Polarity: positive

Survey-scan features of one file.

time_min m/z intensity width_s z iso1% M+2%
15.59 173.002 1.3e1 6 - - -
15.59 684.242 7.1e0 11 - - -
15.59 482.847 6.7e0 10 - - -
15.59 181.935 4.1e0 6 - - -
15.61 396.353 1.0e1 10 - - -
15.61 424.385 8.1e0 11 - - -
15.61 611.210 8.1e0 11 - - -
15.63 100.968 1.3e1 8 - - -
15.64 283.288 1.2e1 8 - - -
15.64 105.962 8.1e0 7 - - -
15.64 153.131 8.1e0 12 - - -
15.64 247.895 6.1e0 8 - - -
15.64 116.962 4.1e0 8 - - -
15.68 406.352 2.5e1 10 - - -
15.68 302.916 1.0e1 8 - - -
15.69 145.962 1.9e1 17 - - -
15.69 927.287 1.8e1 11 - - -
15.69 149.033 1.7e1 26 - - -
15.69 380.355 5.5e0 12 - - -
15.69 102.019 4.1e0 7 - - -
15.71 536.200 3.0e1 13 - - -
15.71 102.095 2.5e1 12 - - -
15.71 244.900 1.0e1 9 - - -
15.71 136.027 7.1e0 10 - - -
15.71 791.253 7.1e0 7 - - -
15.71 539.177 5.1e0 5 - - -
15.71 118.970 5.1e0 6 - - -
15.73 536.188 2.6e1 9 - - -
15.73 100.971 1.0e1 4 - - -
15.74 716.245 1.3e1 10 - - -
15.76 147.940 3.0e1 7 - - -
15.76 612.221 7.1e0 6 - - -
15.76 598.504 5.1e0 9 - - -
15.78 427.409 1.9e1 9 - - -
15.78 482.429 1.7e1 9 - - -
15.78 335.303 1.1e1 20 - - -
15.78 1003.337 9.1e0 4 - - -
15.78 572.445 7.9e0 8 - - -
15.78 117.076 6.1e0 8 - - -
15.80 614.515 2.4e1 22 - - -
15.80 807.268 6.1e0 8 - - -
15.80 380.345 5.1e0 10 - - -
15.81 791.261 1.1e1 8 - - -
15.81 172.997 1.0e1 16 - - -
15.81 282.236 1.0e1 10 - - -
15.81 512.466 6.1e0 6 - - -
15.83 170.106 1.9e1 33 - - -
15.83 153.140 1.0e1 12 - - -
15.83 141.970 8.3e0 12 - - -
15.83 124.096 6.1e0 6 - - -
15.85 271.288 3.3e1 9 - - -
15.85 570.491 2.4e1 15 - - -
15.85 101.516 1.5e1 11 - - -
15.85 101.018 1.3e1 10 - - -
15.85 270.289 8.1e0 8 - - -
15.85 100.084 4.1e0 9 - - -
15.86 410.948 3.3e1 7 - - -
15.86 409.948 1.8e1 7 - - -
15.86 101.975 1.3e1 13 - - -
15.86 610.230 1.1e1 14 - - -
15.86 335.303 1.1e1 20 - - -
15.88 133.982 1.3e1 7 - - -
15.88 111.527 1.3e1 8 - - -
15.88 108.521 1.0e1 11 - - -
15.88 229.160 1.0e1 6 - - -
15.88 371.339 8.8e0 13 - - -
15.88 102.013 4.1e0 8 - - -
15.90 391.307 2.8e1 29 - - -
15.90 245.895 1.9e1 7 - - -
15.90 142.101 1.2e1 7 - - -
15.90 686.226 8.3e0 6 - - -
15.92 171.156 1.8e1 13 - - -
15.92 102.134 1.0e1 14 - - -
15.93 658.549 2.4e1 32 - - -
15.93 715.227 1.3e1 5 - - -
15.93 684.242 8.1e0 7 - - -
15.93 534.386 4.1e0 7 - - -
15.95 138.982 1.8e1 6 - - -
15.95 352.329 1.4e1 10 - - -
15.95 139.998 1.2e1 15 - - -
15.95 284.923 1.1e1 9 - - -
15.95 142.104 9.1e0 11 - - -
16.00 144.993 1.4e1 17 - - -
16.00 343.827 7.5e0 8 - - -
16.00 183.974 4.1e0 10 - - -
16.02 537.203 2.3e1 19 - - -
16.02 282.238 1.4e1 11 - - -
16.02 291.271 1.2e1 10 - - -
16.02 145.963 1.1e1 16 - - -
16.02 141.009 1.0e1 9 - - -
16.03 111.027 2.0e1 8 - - -
16.03 170.110 1.9e1 10 - - -
16.03 141.004 1.3e1 11 - - -
16.03 424.398 6.1e0 9 - - -
16.03 531.414 6.1e0 8 - - -
16.05 572.483 8.4e0 8 - - -
16.07 536.199 2.6e1 17 - - -
16.07 144.990 1.6e1 13 - - -
16.07 245.897 1.4e1 8 - - -
16.07 410.372 9.1e0 5 - - -
16.07 685.236 6.1e0 5 - - -
16.07 205.103 5.8e0 7 - - -
16.09 614.516 2.1e1 7 - - -
16.09 170.110 1.9e1 10 - - -
16.10 105.965 8.1e0 11 - - -
16.10 626.245 8.1e0 8 - - -
16.10 177.066 3.0e0 9 - - -
16.12 102.098 3.3e1 23 - - -
16.12 111.024 3.0e1 5 - - -
16.12 384.366 2.5e1 13 - - -
16.12 282.294 2.0e1 17 - - -
16.12 537.192 1.2e1 9 - - -
16.12 106.915 1.2e1 20 - - -
16.12 146.074 5.1e0 13 - - -
16.12 111.526 4.7e0 5 - - -
16.14 357.279 1.0e1 21 - - -
16.14 343.821 7.1e0 8 - - -
16.14 142.998 7.0e0 9 - - -
16.14 380.358 5.1e0 7 - - -
16.14 465.402 4.1e0 9 - - -
16.14 372.108 3.0e0 4 - - -
16.15 271.290 2.3e1 12 - - -
16.15 146.989 7.1e0 8 - - -
16.17 136.033 1.1e1 26 - - -
16.17 241.899 5.1e0 13 - - -
16.17 399.344 4.1e0 11 - - -
16.17 133.984 4.1e0 15 - - -
16.19 396.360 1.1e1 8 - - -
16.19 456.390 2.0e0 5 - - -
16.20 335.305 1.0e1 9 - - -
16.20 443.369 7.1e0 13 - - -
16.20 187.134 6.1e0 13 - - -
16.20 117.070 2.0e0 7 - - -
16.20 483.858 2.0e0 11 - - -
16.22 339.360 1.2e1 13 - - -
16.22 403.273 4.1e0 7 - - -
16.22 100.966 3.0e0 9 - - -
16.24 102.078 1.6e1 7 - - -
16.24 101.975 8.1e0 10 - - -
16.24 283.293 7.1e0 14 - - -
16.24 540.459 3.0e0 7 - - -
16.24 194.132 2.0e0 8 - - -
16.26 142.108 1.3e1 26 - - -
16.26 570.485 1.2e1 26 - - -
16.26 352.340 7.3e0 9 - - -
16.26 103.090 6.1e0 9 - - -
16.27 149.032 1.2e1 9 - - -
16.27 256.281 8.6e0 7 - - -
16.27 427.391 7.1e0 6 - - -
16.27 139.995 5.1e0 11 - - -
16.27 539.196 3.0e0 10 - - -
16.27 186.996 3.0e0 12 - - -
16.29 141.003 1.1e1 7 - - -
16.29 112.099 4.6e0 8 - - -
16.31 106.913 1.8e1 10 - - -
16.31 614.517 8.1e0 14 - - -
16.32 611.222 1.0e1 7 - - -
16.32 610.225 7.1e0 7 - - -
16.34 153.137 6.1e0 12 - - -
16.34 100.082 5.1e0 11 - - -
16.34 378.278 2.0e0 13 - - -
16.36 115.973 1.8e1 13 - - -
16.36 124.094 9.1e0 15 - - -
16.36 101.971 8.1e0 3 - - -
16.37 391.303 1.8e1 9 - - -
16.39 108.911 1.3e1 21 - - -
16.39 145.961 9.1e0 6 - - -
16.39 117.971 6.1e0 5 - - -
16.39 171.114 6.1e0 11 - - -
16.41 170.106 2.3e1 10 - - -
16.41 352.329 8.1e0 6 - - -
16.41 291.268 6.1e0 10 - - -
16.41 195.131 5.1e0 14 - - -
16.41 128.039 2.0e0 10 - - -
16.43 335.295 1.4e1 4 - - -
16.43 149.033 1.4e1 8 - - -
16.43 182.971 7.1e0 9 - - -
16.43 429.342 2.0e0 9 - - -
16.44 103.095 9.1e0 8 - - -
16.48 138.985 5.1e0 8 - - -
16.49 144.992 1.9e1 34 - - -
16.49 142.103 1.7e1 6 - - -
16.49 228.204 9.1e0 5 - - -
16.49 149.029 7.1e0 12 - - -
16.53 703.573 2.0e0 9 - - -
16.53 100.965 2.0e0 6 - - -
16.56 147.943 3.0e1 18 - - -
16.56 108.913 1.3e1 13 - - -
16.56 112.020 6.9e0 6 - - -
16.60 271.289 7.1e0 8 - - -
16.60 396.350 5.1e0 11 - - -
16.61 105.958 3.0e0 7 - - -
16.65 146.990 1.1e1 26 - - -
16.66 102.097 2.9e1 12 - - -
16.66 440.374 4.1e0 9 - - -
16.68 102.136 1.9e1 19 - - -
16.68 142.103 1.1e1 6 - - -
16.70 105.958 3.0e0 7 - - -
16.70 112.019 2.0e0 8 - - -
16.73 149.032 1.2e1 8 - - -
16.73 106.914 1.0e1 13 - - -
16.73 484.422 8.1e0 7 - - -
16.77 103.083 4.1e0 10 - - -
16.78 236.975 7.1e0 9 - - -
16.78 116.113 3.0e0 5 - - -
16.85 614.512 2.0e0 10 - - -
16.87 115.971 4.1e0 6 - - -
16.90 612.219 2.4e1 8 1 58 -
16.90 147.944 2.2e1 12 - - -
16.90 146.991 8.2e0 8 - - -
16.90 124.093 5.1e0 8 - - -
16.94 102.097 2.8e1 13 - - -
16.94 149.941 2.2e1 6 - - -
16.99 102.079 1.1e1 9 - - -
17.02 851.294 1.2e1 4 - - -
17.02 106.910 7.1e0 4 - - -
17.02 103.139 2.0e0 9 - - -
17.04 105.962 6.5e0 8 - - -
17.05 610.224 1.9e1 7 - - -
17.07 142.106 1.3e1 13 - - -
17.09 103.963 1.8e1 35 - - -
17.09 146.987 1.2e1 7 - - -
17.09 108.911 9.1e0 18 - - -
17.09 111.023 4.1e0 5 - - -
17.11 105.966 7.1e0 9 - - -
17.14 100.513 5.6e0 6 - - -
17.14 108.088 3.0e0 11 - - -
17.16 149.941 1.8e1 15 - - -
17.16 171.157 8.1e0 10 - - -
17.17 120.064 4.1e0 8 - - -
17.17 612.238 4.1e0 7 - - -
17.19 143.972 5.0e0 17 - - -
17.21 338.359 2.5e1 9 - - -
17.22 144.991 2.4e1 28 - - -
17.27 536.210 9.1e0 11 - - -
17.27 167.121 5.1e0 8 - - -
17.31 113.077 4.1e0 11 - - -
17.34 482.429 4.1e0 7 - - -
17.36 236.981 1.0e1 6 - - -
17.36 101.034 5.1e0 7 - - -
17.36 410.356 3.0e0 6 - - -
17.39 335.304 5.1e0 11 - - -
17.41 129.069 3.0e0 6 - - -
17.43 199.191 4.1e0 6 - - -
17.45 105.960 6.1e0 3 - - -
17.48 149.943 2.2e1 5 - - -
17.50 103.098 6.1e0 7 - - -
17.51 391.324 4.1e0 7 - - -
17.53 147.945 2.3e1 9 - - -
17.56 146.988 9.1e0 10 - - -
17.56 171.161 4.2e0 7 - - -
17.58 144.993 1.5e1 12 - - -
17.58 105.964 6.6e0 10 - - -
17.61 108.087 1.0e1 3 - - -
17.63 112.120 3.0e0 9 - - -
17.67 610.216 4.1e0 6 - - -
17.68 357.289 1.5e1 9 - - -
17.68 234.977 1.1e1 12 - - -
17.68 140.109 2.0e0 11 - - -
17.70 217.123 8.1e0 9 - - -
17.70 687.251 6.1e0 6 - - -
17.70 331.239 5.1e0 4 - - -
17.72 313.254 2.1e1 7 - - -
17.72 401.317 1.2e1 11 - - -
17.72 533.401 5.1e0 10 - - -
17.73 146.988 4.1e0 10 - - -
17.73 122.069 3.0e0 10 - - -
17.75 498.936 1.5e1 5 - - -
17.75 170.103 7.2e0 6 - - -
17.75 194.965 5.1e0 8 - - -
17.77 105.958 5.1e0 8 - - -
17.79 280.992 2.0e0 6 - - -
17.84 102.515 3.4e1 4 - - -
17.84 603.710 2.6e1 6 - - -
17.89 146.988 1.5e1 6 - - -
17.90 110.025 2.2e1 15 - - -
17.90 150.000 1.9e1 6 - - -
17.92 103.969 1.8e1 11 - - -
17.92 176.980 1.4e1 7 - - -
17.94 217.874 2.0e1 9 - - -
17.94 127.463 1.9e1 7 - - -
17.94 188.440 8.5e0 5 - - -
17.96 451.809 3.4e1 13 - - -
17.96 241.898 3.3e1 11 - - -
17.96 476.732 2.4e1 10 - - -
17.96 147.944 1.5e1 10 - - -
17.97 409.806 2.5e1 10 - - -
17.97 236.953 1.7e1 6 - - -
17.99 522.709 2.0e1 8 - - -
17.99 520.705 1.6e1 7 - - -
17.99 610.663 1.4e1 9 - - -
17.99 135.953 1.2e1 10 - - -
17.99 100.940 1.1e1 9 - - -
18.01 416.819 3.1e1 6 - - -
18.01 411.788 2.5e1 5 - - -
18.01 110.985 2.4e1 10 - - -
18.01 637.651 1.6e1 13 - - -
18.01 267.919 1.4e1 10 - - -
18.02 406.788 3.1e1 10 - - -
18.02 519.700 2.8e1 16 - - -
18.02 407.784 2.5e1 8 - - -
18.02 474.722 2.1e1 10 - - -
18.02 591.668 2.1e1 9 - - -
18.02 788.542 1.6e1 6 - - -
18.02 768.534 8.1e0 14 - - -
18.04 255.871 3.3e1 8 - - -
18.04 185.934 2.7e1 16 - - -
18.04 479.726 2.5e1 14 - - -
18.04 419.808 2.0e1 5 - - -
18.04 667.597 1.6e1 9 - - -
18.06 786.556 1.9e1 7 - - -
18.06 481.716 1.9e1 11 - - -
18.06 289.840 1.8e1 10 - - -
18.06 475.717 1.1e1 11 - - -
18.07 442.794 3.4e1 11 - - -
18.07 253.872 3.2e1 10 - - -
18.07 523.710 2.5e1 10 - - -
18.07 440.785 2.2e1 16 - - -
18.07 661.607 2.1e1 7 - - -
18.09 518.701 1.8e1 7 - - -
18.09 691.593 1.4e1 13 - - -
18.11 734.575 1.6e1 13 - - -
18.11 709.554 1.4e1 10 - - -
18.13 515.685 1.8e1 8 - - -
18.13 549.688 1.6e1 7 - - -
18.13 386.878 1.2e1 10 - - -
18.14 550.674 2.0e1 9 - - -
18.14 688.587 9.1e0 9 - - -
18.14 915.418 9.1e0 7 - - -
18.16 270.882 1.7e1 9 - - -
18.16 541.674 1.4e1 7 - - -
18.18 185.995 2.0e1 7 - - -
18.18 263.850 1.2e1 8 - - -
18.21 405.768 2.4e1 14 - - -
18.21 101.014 1.5e1 11 - - -
18.23 329.864 2.1e1 5 - - -
18.23 380.857 2.1e1 11 - - -
18.23 379.862 1.6e1 10 - - -
18.23 163.949 1.4e1 12 - - -
18.23 288.838 1.2e1 12 - - -
18.23 733.581 7.1e0 7 - - -
18.24 142.972 2.9e1 12 - - -
18.24 441.783 2.0e1 14 - - -
18.24 589.708 7.1e0 6 - - -
18.28 461.742 7.1e0 9 - - -
18.30 671.633 6.1e0 5 - - -
18.31 182.974 2.5e1 11 - - -
18.31 382.860 2.2e1 15 - - -
18.31 384.865 1.7e1 11 - - -
18.31 147.956 1.2e1 8 - - -
18.31 133.984 1.0e1 7 - - -
18.33 383.859 1.9e1 10 - - -
18.33 187.974 1.7e1 12 - - -
18.33 519.720 1.2e1 8 - - -
18.35 139.999 2.6e1 7 - - -
18.35 138.984 2.1e1 16 - - -
18.35 438.782 1.3e1 6 - - -
18.35 260.900 1.2e1 6 - - -
18.43 291.847 2.3e1 5 - - -
18.43 549.694 9.6e0 9 - - -
18.45 142.998 2.5e1 12 - - -
18.47 682.611 1.0e1 11 - - -
18.50 140.962 3.1e1 9 - - -
18.50 541.659 6.1e0 8 - - -
18.52 163.951 1.1e1 10 - - -
18.52 146.073 6.1e0 13 - - -
18.53 297.099 2.4e1 12 - - -
18.53 380.860 1.8e1 18 - - -
18.53 103.969 1.4e1 21 - - -
18.53 401.767 1.3e1 13 - - -
18.53 451.790 6.1e0 12 - - -
18.55 303.883 2.9e1 7 - - -
18.55 156.979 1.9e1 7 - - -
18.55 133.981 8.1e0 10 - - -
18.55 153.965 7.1e0 10 - - -
18.55 692.599 5.1e0 8 - - -
18.57 161.981 1.3e1 16 - - -
18.57 155.977 6.1e0 8 - - -
18.57 128.040 5.1e0 6 - - -
18.58 329.875 6.1e0 10 - - -
18.60 407.768 1.2e1 11 - - -
18.60 160.973 4.1e0 9 - - -
18.62 383.865 1.3e1 15 - - -
18.62 306.910 1.2e1 12 - - -
18.62 493.794 6.1e0 6 - - -
18.62 289.909 4.1e0 7 - - -
18.64 302.867 1.6e1 10 - - -
18.64 224.002 1.0e1 10 - - -
18.64 330.863 9.9e0 15 - - -
18.64 385.866 9.1e0 6 - - -
18.65 549.684 1.2e1 8 - - -
18.65 341.831 9.1e0 10 - - -
18.67 404.784 1.5e1 6 - - -
18.67 287.848 1.2e1 6 - - -
18.67 124.967 5.1e0 6 - - -
18.69 182.975 2.9e1 12 - - -
18.69 418.896 6.1e0 7 - - -
18.72 304.885 1.8e1 7 - - -
18.72 303.871 1.7e1 8 - - -
18.72 291.838 1.2e1 6 - - -
